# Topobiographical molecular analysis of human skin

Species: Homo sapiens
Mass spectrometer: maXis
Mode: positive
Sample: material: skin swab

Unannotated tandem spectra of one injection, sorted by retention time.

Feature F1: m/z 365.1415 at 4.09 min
141.0902	632
155.1049	579
167.0714	921
172.9166	526
174.9987	605
188.1589	632
189.0955	526
195.0942	1000
197.0569	526
213.0802	605
218.0748	605
223.0886	579
241.1506	526
243.1015	553
263.0566	553
288.1008	684
354.6922	579
363.1716	868

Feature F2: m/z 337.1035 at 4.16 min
110.0400	65
142.0743	65
143.1094	59
163.1118	56
176.0733	79
182.9886	59
189.1582	59
211.0678	67
225.1034	62
278.0790	56
284.1156	65
297.0605	56
301.2015	56
314.1213	70
318.2115	56
319.2338	65
335.2205	255
337.1040	1000

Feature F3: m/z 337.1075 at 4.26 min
93.0686	99
155.0504	83
155.1049	79
197.1181	95
251.2449	75
271.2191	83
274.1871	75
278.1950	75
279.1077	95
298.0629	75
303.1508	91
317.1413	75
327.0858	83
335.1301	60
335.2171	409
337.1031	1000

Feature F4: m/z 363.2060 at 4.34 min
117.0709	270
125.0966	284
133.0694	311
145.0639	284
163.0755	446
164.0780	608
167.0763	297
201.0848	270
219.0827	284
236.9666	297
245.0904	297
291.2045	324
327.1830	459
327.2151	324
333.1979	270
354.2202	324
361.2072	284
363.2068	1000

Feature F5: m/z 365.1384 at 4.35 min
121.0648	50
123.0460	50
167.1073	48
212.1379	52
223.0974	52
237.1106	86
261.1156	48
265.1761	59
267.1157	57
284.1491	57
317.0988	48
341.1235	50
345.1862	93
345.2154	50
345.2413	48
348.0731	48
363.1799	119
365.1358	1000

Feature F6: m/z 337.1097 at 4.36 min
95.0508	916
105.0691	792
115.0917	833
153.0885	875
177.8108	875
195.1051	833
195.1357	875
217.0834	875
253.0697	958
291.0847	875
297.0648	875
315.0276	833
335.1425	833
335.1750	1000
335.2161	583

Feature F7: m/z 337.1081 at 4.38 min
95.0838	32
108.0842	35
136.0816	37
137.9014	34
171.0627	41
172.0914	37
179.1096	34
207.0984	115
253.0729	44
259.1276	37
261.1414	39
271.2028	34
277.8967	44
285.1555	35
301.2154	35
318.1371	41
335.1850	57
337.1036	1000

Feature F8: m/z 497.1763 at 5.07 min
98.0711	86
105.0364	71
135.0769	82
153.1302	86
209.1149	243
261.1124	114
262.1156	100
263.1111	114
267.1253	68
278.2380	75
284.1758	82
295.1885	79
337.2129	71
342.2406	75
395.1922	71
424.1166	71
431.0521	86
497.1790	1000

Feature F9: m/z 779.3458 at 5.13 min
121.1019	44
152.1992	48
233.0744	52
267.0636	44
316.9996	50
365.1349	131
366.1419	92
437.1922	1000
438.1313	48
438.1960	279
439.1985	68
463.4821	54
529.2509	46
529.9189	94
565.8406	48
569.7823	52
655.2952	48
761.4767	60

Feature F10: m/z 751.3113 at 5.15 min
107.0840	41
119.0858	72
121.1020	38
243.1647	49
291.1765	45
303.1255	43
335.2094	54
337.1064	43
337.1950	40
415.2180	68
434.7009	45
437.1925	1000
437.2479	54
438.1975	364
439.1954	132
521.9857	41
545.2882	43
749.4072	41

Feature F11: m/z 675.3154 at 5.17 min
119.0932	83
141.1162	83
181.0280	83
197.1183	77
199.1023	70
199.1669	70
233.1476	70
327.0465	80
351.1738	70
361.1051	73
365.1354	133
366.1357	70
437.1929	1000
438.1992	333
439.2084	127
513.9857	73
623.3548	100
672.3870	77

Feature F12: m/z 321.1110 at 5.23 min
128.0987	31
141.0713	30
145.0639	26
145.0879	32
147.1186	30
161.0943	27
175.0696	29
191.1019	26
241.0887	26
257.8745	32
258.1268	26
259.1660	40
260.2137	27
265.0207	26
289.1884	47
303.1958	31
319.1896	53
321.1093	1000

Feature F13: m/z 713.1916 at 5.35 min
149.0573	396
160.9913	254
179.0026	199
197.0138	160
215.0242	94
220.0462	68
229.1243	71
267.0551	120
298.1693	68
399.0760	1000
400.0773	302
417.0833	359
418.0893	91
475.9523	71
507.8647	74
548.2634	74
551.2964	71
654.3392	68

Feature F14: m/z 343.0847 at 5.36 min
105.0332	867
149.0601	754
150.0645	94
163.0754	420
195.0085	83
212.9876	122
220.9942	98
238.9969	113
265.0155	166
267.0117	202
269.0067	109
271.0130	107
283.0237	358
284.0301	81
285.0264	179
341.0849	107
341.1311	77
343.0830	1000

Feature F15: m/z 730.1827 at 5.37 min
105.0332	132
148.8188	61
149.0611	243
160.9940	98
179.0022	93
183.0048	71
197.0107	254
266.0682	61
275.1824	63
337.0944	69
416.0649	580
417.0624	130
418.0560	71
419.2505	87
434.0760	1000
435.0807	135
518.7611	77
597.2911	69

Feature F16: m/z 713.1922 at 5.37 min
105.0354	135
149.0593	271
160.9924	127
179.0009	118
205.0116	72
215.0213	202
247.0555	72
249.0417	72
337.0996	124
372.0756	98
380.1961	72
399.0737	1000
400.0807	98
401.0868	138
417.0848	346
418.0933	104
653.8107	78
695.4484	86

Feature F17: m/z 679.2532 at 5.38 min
95.0858	85
133.0902	81
145.0999	68
161.1171	68
163.1093	71
164.0756	75
184.0606	81
185.0140	71
189.1091	71
203.1059	78
206.9805	68
319.0918	68
337.1050	573
338.1096	166
365.1347	1000
366.1380	376
489.2033	68
503.3005	75

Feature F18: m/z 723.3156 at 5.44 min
145.1039	31
181.1028	30
225.1611	27
285.1825	48
337.1044	1000
338.1075	175
339.1117	57
339.2506	121
340.2482	26
345.2054	26
346.2100	24
409.1999	66
410.2061	54
441.2626	26
645.3114	49
646.3162	33
647.3035	32
721.4257	27

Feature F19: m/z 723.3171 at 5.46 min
115.0533	76
117.0702	79
177.1064	88
225.1602	112
233.1597	79
285.1786	125
309.0643	76
337.1034	1000
338.1082	237
339.1131	155
339.2206	76
345.2024	91
372.7048	70
515.6006	70
541.3583	76
589.3440	76
611.2883	73
645.3077	97

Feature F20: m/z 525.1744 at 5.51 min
125.0989	45
137.0830	48
138.9821	45
149.1244	45
241.9909	45
249.1222	48
338.2726	48
347.2279	45
431.1885	57
435.7542	50
444.2577	50
446.2546	55
482.7252	48
488.6974	48
514.1702	50
522.2816	69
523.3283	119
525.1732	1000

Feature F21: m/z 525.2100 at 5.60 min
135.0770	84
143.1062	106
183.0748	73
248.0973	91
261.1769	77
309.1902	84
324.1156	95
325.1381	73
328.0541	73
342.2300	77
349.1908	77
374.0418	73
375.2887	73
396.1854	84
399.1561	80
409.1270	80
469.2877	77
525.2089	1000

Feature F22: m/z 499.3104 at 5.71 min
101.0607	41
184.0757	43
196.0866	43
245.1371	40
249.1126	40
252.1341	59
261.1115	67
280.9307	41
283.1879	67
306.8275	40
310.1287	70
311.1922	59
360.6552	47
369.1433	45
462.2160	43
477.8363	41
497.2741	41
499.3102	1000

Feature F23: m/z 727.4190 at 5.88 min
182.1179	132
185.1340	66
296.0786	57
297.2189	53
365.1322	75
367.2511	48
369.1052	48
381.1124	187
382.1114	141
383.1081	99
385.2663	1000
386.2702	264
387.2702	81
407.0540	48
435.0778	70
531.2561	51
552.7553	53
576.2501	51

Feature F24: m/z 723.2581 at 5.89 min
115.8693	35
120.0779	35
173.1335	38
182.1140	35
185.1355	43
280.9774	36
299.2447	35
310.0084	36
365.1421	60
366.1394	44
381.1079	1000
382.1118	132
383.1014	41
385.2670	225
475.2712	43
478.2710	41
537.1887	36
719.3590	44

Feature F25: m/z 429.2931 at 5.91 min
105.0364	88
133.1039	74
143.0356	70
163.0753	74
182.1171	188
196.0917	88
197.0986	70
209.1168	74
265.2505	77
271.2223	77
305.0605	92
327.2008	74
350.0603	77
367.1445	77
403.1725	85
424.3296	81
427.1033	154
429.2943	1000

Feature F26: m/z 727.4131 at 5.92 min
106.0373	50
138.0919	57
169.0998	52
196.0969	159
227.1292	50
301.1152	52
349.1756	55
381.1136	71
382.1107	78
385.2682	1000
386.2736	185
387.2410	83
421.5085	50
451.2751	62
528.2179	50
544.2114	50
599.7957	66
694.4626	50

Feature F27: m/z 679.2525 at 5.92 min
161.1321	45
169.1024	45
267.0897	40
319.1875	40
336.1405	38
337.1031	1000
337.2167	42
338.1049	262
339.1039	54
365.0485	42
365.1362	413
365.2385	45
366.1396	184
367.1408	45
369.2199	37
421.2024	38
616.2431	42
624.3688	37

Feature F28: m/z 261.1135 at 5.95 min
160.9910	78
193.1275	95
203.0521	78
214.0216	103
218.1952	103
245.1935	91
261.1096	1000

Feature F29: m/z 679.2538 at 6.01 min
95.0876	47
105.0365	51
164.1137	43
227.1243	59
250.1462	43
255.1678	45
309.1305	45
319.1895	47
337.1038	594
338.1074	98
339.1077	89
355.2260	43
365.1344	1000
366.1375	157
367.1443	70
433.0565	47
455.3599	57
489.9684	43

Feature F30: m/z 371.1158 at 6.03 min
105.0332	647
106.0357	92
163.0754	1000
191.0144	81
209.0276	60
212.9843	130
247.0208	60
262.9983	62
293.0290	127
309.1688	65
310.0981	81
313.0624	62
329.1456	70
353.2635	65
355.2836	62
368.1415	133
369.1396	87
371.1149	439

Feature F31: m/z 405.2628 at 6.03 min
105.0323	118
106.0352	53
162.8249	56
163.0762	220
164.0763	58
185.1247	44
211.1688	44
293.1268	53
305.0574	53
335.2770	49
337.6584	49
349.1717	46
349.2497	46
365.1345	410
366.1364	53
369.2426	44
383.1670	49
405.2599	1000

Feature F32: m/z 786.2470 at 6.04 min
105.0339	576
105.0711	96
123.0437	100
163.0752	176
215.0170	116
220.0313	92
229.1332	108
245.1402	92
263.2433	100
300.0403	96
322.0563	164
340.0712	212
444.0969	996
445.0966	372
462.1084	1000
463.1073	232
545.7752	100
599.1041	104

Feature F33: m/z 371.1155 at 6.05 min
105.0336	673
106.0387	70
163.0754	1000
164.0795	147
164.9947	58
192.9977	46
204.9718	48
209.0250	65
235.0036	60
242.0097	50
251.0245	46
309.0924	149
310.0983	72
311.0599	50
316.0591	58
368.1446	80
369.1233	149
371.1144	861

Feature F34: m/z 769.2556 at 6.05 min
105.0354	113
107.0841	63
125.0946	76
143.0928	66
153.0862	76
163.0750	76
178.9999	76
359.0792	66
381.0965	79
408.2870	82
423.0942	69
427.1060	1000
428.1060	182
429.1163	154
445.1178	192
513.1883	66
583.2976	72
612.8576	66

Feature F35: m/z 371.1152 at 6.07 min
105.0337	692
106.0369	148
162.9469	60
163.0760	1000
164.0778	178
209.0280	70
234.9981	100
295.0742	83
295.2279	63
309.0994	63
310.0940	113
311.0622	75
313.0614	68
353.2667	85
354.2843	70
368.1516	128
369.1259	133
371.1141	729

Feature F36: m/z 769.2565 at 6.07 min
105.0320	239
163.0752	123
178.9999	133
215.0234	164
311.2423	78
323.0804	140
342.2044	78
365.1375	106
366.1385	133
426.0931	140
427.1067	1000
428.1136	136
429.1162	106
431.1006	92
431.1436	102
445.1169	171
446.1189	99
469.1371	82

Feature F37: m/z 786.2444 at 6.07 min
105.0329	306
106.0374	79
163.0741	122
188.9999	72
197.0146	95
215.0204	115
227.9914	69
236.0375	76
270.9608	69
340.0671	99
365.1325	82
444.0952	1000
444.1763	95
445.1047	99
462.1052	506
463.1112	181
514.6262	82
786.2425	122

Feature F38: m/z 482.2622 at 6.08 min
135.0817	247
141.1142	1000
149.0931	286
163.0786	377
311.0539	247
313.1323	286
319.1879	247
325.2119	273
361.0090	169
362.1223	338
411.0960	286
423.1270	338
427.1058	260
444.0945	182
445.1051	247
482.2575	662

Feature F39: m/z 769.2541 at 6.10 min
105.0354	145
107.0367	61
160.9922	103
163.0743	166
179.0027	80
197.1210	75
323.1248	63
365.1362	75
366.1356	59
427.1063	1000
428.1053	302
429.1078	61
429.2505	61
437.2207	61
445.1147	307
446.1259	94
512.2202	68
601.3161	61

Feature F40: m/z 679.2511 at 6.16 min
151.0683	47
175.0645	45
193.1220	45
243.1493	51
319.1914	47
337.1048	392
337.2045	98
338.1089	100
340.1030	49
365.1359	1000
366.1378	335
367.1388	107
384.2113	49
471.3444	45
601.3164	70
624.0863	45
644.4094	49
677.4363	53

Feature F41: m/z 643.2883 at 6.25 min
111.0414	31
141.1177	40
161.0567	31
163.1095	39
198.1274	34
233.0961	36
271.2325	34
271.9665	30
290.1463	34
292.9640	31
344.1786	30
365.1352	1000
366.1381	261
367.1417	106
453.0640	30
469.3439	30
477.2984	30
542.2566	30

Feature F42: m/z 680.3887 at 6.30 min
181.1028	65
211.0621	65
220.0227	62
260.1688	65
271.1799	74
278.0923	68
336.1917	65
337.1042	320
338.1089	92
348.3292	83
353.2071	58
365.1344	1000
366.1355	129
505.3275	65
521.6677	62
588.3211	62
678.4701	77
680.3822	382

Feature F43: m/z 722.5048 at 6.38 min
105.8491	99
130.1570	87
261.1030	91
282.9909	102
365.1392	299
366.1410	121
379.1515	330
380.1604	114
381.1077	106
534.0696	95
572.9386	95
643.3702	91
672.1475	102
699.5968	87
705.4828	178
706.4798	151
720.4162	91
722.5015	1000

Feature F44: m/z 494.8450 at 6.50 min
133.0824	146
182.0968	105
232.1316	125
243.1523	138
348.7487	109
392.7519	125
393.2595	117
406.2444	190
406.7456	154
483.8510	741
484.3473	417
484.8533	146
486.3242	389
486.8351	146
492.3621	526
492.8653	854
492.9130	121
494.8398	1000

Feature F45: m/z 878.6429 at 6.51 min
203.1768	53
219.1095	48
276.8902	46
277.0921	51
330.9810	60
356.2404	51
365.1401	72
446.2047	48
602.2120	43
645.0304	51
694.9821	46
786.2941	53
798.6969	51
845.5574	46
861.6170	101
861.7144	43
862.6204	75
878.6404	1000

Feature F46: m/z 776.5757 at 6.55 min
133.0878	115
177.1090	117
206.1177	54
211.0796	56
271.2554	87
283.1750	54
315.3009	61
327.2059	56
337.2135	56
340.9551	56
478.5631	71
548.0917	61
759.5537	112
760.5456	89
771.0100	61
773.5476	89
774.5600	56
776.5745	1000

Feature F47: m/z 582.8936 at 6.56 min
105.0346	98
133.0841	115
199.1271	188
265.1643	135
289.1618	160
315.2962	98
333.1919	176
355.2767	107
397.0962	102
419.0065	102
459.1953	148
563.8805	119
571.8998	385
572.4058	385
580.4165	1000
580.9202	672
581.2338	258
582.8923	652

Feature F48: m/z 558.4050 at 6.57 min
102.0791	72
133.0854	137
163.0743	62
265.1374	60
450.2961	58
459.2914	104
465.8012	60
530.3635	62
549.8892	127
550.3936	74
550.8691	95
552.3668	167
552.8602	81
555.4538	81
556.3188	58
556.3768	67
556.4404	160
558.4042	1000

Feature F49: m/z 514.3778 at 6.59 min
111.0727	53
133.0843	104
177.1181	68
183.2172	53
298.1743	72
320.7417	51
406.2482	67
414.7582	214
415.7631	61
505.8636	674
506.3618	268
506.8587	153
507.3628	82
508.3395	232
508.8431	118
511.2934	72
512.4182	116
514.3751	1000

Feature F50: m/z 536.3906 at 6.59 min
133.0863	127
177.1222	76
285.0211	65
289.1602	97
348.1732	70
363.7392	70
436.7777	73
437.0417	65
437.2761	113
508.3261	67
527.8727	375
528.3727	216
528.8748	170
529.3903	86
530.3539	151
530.8483	218
533.3962	86
536.3900	1000

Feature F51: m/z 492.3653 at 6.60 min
113.1304	49
133.0864	129
161.1223	43
177.1112	130
333.1888	61
339.7188	53
384.2346	65
384.7452	47
392.7488	121
393.2496	101
395.2311	104
395.7318	77
483.8509	461
484.3518	249
484.8514	161
486.3269	468
486.8256	219
492.3639	1000

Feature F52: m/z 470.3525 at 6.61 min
133.0855	216
183.2092	95
315.2882	84
362.2216	284
370.7336	265
373.2105	176
373.7131	124
377.2173	100
451.3636	122
461.8375	1000
462.3369	584
462.8387	122
463.3304	165
464.3153	660
464.8158	95
465.3124	108
468.3925	78
470.3492	811

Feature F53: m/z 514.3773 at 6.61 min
133.0841	160
135.1001	89
177.1129	103
302.2811	63
406.2487	99
414.7626	99
415.2599	77
417.2481	61
429.9593	59
495.3878	287
496.3909	156
505.8619	456
506.3585	279
506.8694	131
508.3413	71
508.8453	83
512.4144	887
514.3757	1000

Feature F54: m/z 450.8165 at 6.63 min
133.0862	209
177.1137	263
232.1348	118
243.1451	190
283.1758	150
340.2116	177
351.1996	418
351.6999	161
362.2218	263
362.7257	214
439.8267	397
440.3267	284
440.8292	142
442.3052	450
442.8025	279
448.3361	193
448.8366	196
450.8146	1000

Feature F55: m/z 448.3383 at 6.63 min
133.0859	215
210.1174	72
317.7082	69
340.2050	200
342.7686	69
348.7213	272
349.2242	108
351.2002	90
431.3043	79
439.8211	1000
440.3233	359
440.8155	118
442.3005	646
442.3724	69
442.8019	256
443.3043	108
446.3366	85
448.3367	308

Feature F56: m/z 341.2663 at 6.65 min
105.0335	218
107.0470	39
139.1040	41
149.1342	45
163.0764	309
190.9755	43
250.9866	39
269.9633	39
309.6691	39
339.2837	105
339.7113	43
341.2663	1000

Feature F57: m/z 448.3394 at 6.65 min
89.0581	83
133.0839	248
230.1517	86
243.1584	97
276.1556	79
348.7249	259
351.2028	435
351.7024	83
364.7870	83
409.8066	79
439.8242	1000
440.3246	372
442.3027	476
442.8046	369
443.2694	83
445.3430	103
446.3430	86
448.3376	410

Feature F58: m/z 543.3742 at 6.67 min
133.0863	77
138.0883	51
161.1172	51
173.0500	51
182.1103	59
205.1198	51
217.0865	54
235.0793	56
265.1731	56
296.1885	69
310.1718	64
311.1896	92
354.1971	95
507.3857	82
539.8683	54
541.3483	143
541.8452	72
543.3741	1000

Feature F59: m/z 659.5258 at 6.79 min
133.0865	139
177.1139	84
183.2100	86
221.1407	155
227.2086	55
265.1613	143
267.1780	73
315.2886	113
415.2461	73
441.2740	62
459.2796	278
460.2816	159
477.2810	57
535.4906	57
597.4492	71
641.4821	1000
642.4897	247
655.5051	68

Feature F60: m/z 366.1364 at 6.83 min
125.0946	135
149.0227	122
199.1445	135
211.1142	135
227.0737	122
301.1570	135
311.9864	122
366.1372	1000
